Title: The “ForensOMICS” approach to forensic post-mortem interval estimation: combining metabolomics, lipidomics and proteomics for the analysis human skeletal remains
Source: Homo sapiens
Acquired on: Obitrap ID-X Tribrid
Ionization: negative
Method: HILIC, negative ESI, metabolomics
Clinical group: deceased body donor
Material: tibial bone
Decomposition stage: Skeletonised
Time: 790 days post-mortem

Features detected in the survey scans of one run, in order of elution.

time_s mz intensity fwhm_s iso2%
204 451.175 4.9e4 5 -
204 987.614 4.2e4 5 -
204 634.343 3.7e4 10 -
204 753.156 3.3e4 8 -
204 661.399 2.8e4 9 -
204 572.342 2.8e4 8 -
205 380.270 1.0e5 6 -
205 409.203 9.5e4 4 -
205 845.705 6.6e4 6 -
205 636.530 6.0e4 5 -
205 688.389 5.5e4 10 -
205 606.321 5.4e4 9 -
205 468.313 5.4e4 6 -
205 641.552 4.9e4 5 -
205 763.573 4.7e4 12 -
205 586.324 4.6e4 6 -
205 415.232 4.5e4 5 -
205 617.536 4.3e4 5 -
205 499.354 4.2e4 6 -
205 494.150 4.1e4 10 -
205 452.310 3.1e4 8 -
205 574.387 3.0e4 6 -
205 612.388 2.8e4 6 -
205 510.348 2.7e4 9 -
205 500.359 2.6e4 5 -
205 427.352 5.1e4 5 -
206 509.383 5.8e4 6 -
206 389.300 5.5e4 5 -
206 369.084 4.9e4 14 -
206 789.141 3.6e4 6 -
207 358.321 4.4e4 7 -
207 367.085 3.4e4 14 -
207 421.316 3.0e4 7 -
207 390.901 2.9e4 20 -
207 368.294 2.4e4 5 -
208 471.309 5.2e4 5 -
208 730.327 6.5e4 17 -
208 909.183 4.1e4 5 75
208 683.311 3.1e4 12 -
208 537.898 3.0e4 4 -
